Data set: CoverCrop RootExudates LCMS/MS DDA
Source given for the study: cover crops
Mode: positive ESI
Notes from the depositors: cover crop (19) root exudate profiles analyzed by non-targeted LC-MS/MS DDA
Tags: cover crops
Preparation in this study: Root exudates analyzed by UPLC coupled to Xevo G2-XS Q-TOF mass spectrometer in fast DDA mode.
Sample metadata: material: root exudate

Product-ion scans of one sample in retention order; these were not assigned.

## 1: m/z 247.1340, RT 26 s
98.060  5, 113.107  6, 127.089  11, 128.098  22, 130.088  10, 142.113  5, 143.119  11, 155.121  8, 158.102  5, 172.123  13, 173.129  100, 185.130  10, 188.119  11, 191.138  12, 203.138  24, 203.149  8, 204.148  8, 217.157  8

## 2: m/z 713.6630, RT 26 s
139.916  67, 224.891  7, 240.861  100, 240.872  100, 240.887  13, 264.009  4, 289.294  3, 325.841  39, 325.857  10, 327.845  5, 341.817  71, 342.827  5, 410.808  8, 410.827  12, 426.788  14, 426.805  18, 596.773  3, 634.176  5

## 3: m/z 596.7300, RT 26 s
139.915  100, 224.896  17, 240.867  45, 325.847  10, 325.864  3

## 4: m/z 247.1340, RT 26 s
72.083  38, 97.025  28, 97.084  23, 98.063  34, 98.989  24, 110.067  22, 111.093  38, 116.067  24, 118.089  35, 128.095  48, 129.101  32, 142.101  29, 144.065  34, 173.126  87, 173.135  100, 174.133  41, 188.116  34, 203.139  65

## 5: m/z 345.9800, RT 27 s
70.068  6, 112.101  100, 113.105  11, 118.086  8, 140.005  9, 140.013  6, 143.015  8, 156.985  5, 158.016  8, 168.032  9, 171.025  12, 186.012  9, 198.007  6, 199.011  21, 199.022  35, 212.024  15, 258.028  7, 258.038  8

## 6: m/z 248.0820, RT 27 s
69.038  9, 82.073  9, 84.082  9, 86.060  48, 87.045  72, 97.030  53, 98.060  100, 109.033  19, 114.052  9, 116.070  14, 118.085  43, 124.075  19, 128.074  42, 136.080  10, 138.062  9, 138.100  14, 194.081  9, 230.104  26

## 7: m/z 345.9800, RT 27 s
97.077  30, 112.096  85, 112.103  98, 140.002  48, 143.010  16, 154.016  22, 156.985  17, 168.026  26, 168.035  68, 169.043  15, 171.021  45, 183.991  18, 186.017  26, 199.018  100, 212.026  58, 243.004  37, 243.024  23, 258.030  30

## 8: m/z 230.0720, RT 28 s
70.063  24, 71.071  16, 81.057  16, 85.071  36, 94.071  18, 97.040  17, 97.070  18, 100.073  22, 103.059  18, 114.056  14, 116.062  20, 122.029  14, 132.010  32, 142.088  100, 143.088  54, 143.096  54, 152.113  24, 186.060  18

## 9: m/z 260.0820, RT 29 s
70.065  21, 70.072  14, 98.096  8, 100.076  25, 110.059  8, 112.075  13, 116.071  19, 128.070  28, 142.088  16, 146.087  8, 154.093  27, 180.108  20, 196.095  13, 198.113  8, 214.108  100, 215.107  10, 232.120  19, 242.103  39

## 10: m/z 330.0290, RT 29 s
86.027  14, 102.062  25, 110.069  16, 110.078  11, 119.042  13, 122.058  13, 126.029  16, 136.064  100, 156.082  19, 168.085  19, 173.096  20, 178.057  13, 181.095  10, 183.154  17, 200.150  11, 216.103  12, 236.053  38, 312.137  17

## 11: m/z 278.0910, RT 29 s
97.033  5, 112.075  4, 116.070  10, 128.068  18, 128.077  6, 158.079  5, 180.102  4, 189.141  5, 196.102  6, 198.092  5, 201.047  100, 214.106  26, 215.111  4, 232.123  6, 233.127  4, 242.102  40, 243.107  7, 260.141  8

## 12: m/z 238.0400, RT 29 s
81.035  28, 109.028  16, 114.060  18, 118.062  29, 123.115  36, 123.122  17, 126.056  24, 134.098  49, 135.104  77, 136.041  21, 146.064  17, 164.070  34, 166.092  38, 176.107  77, 178.122  100, 178.132  25, 192.066  24, 194.118  31
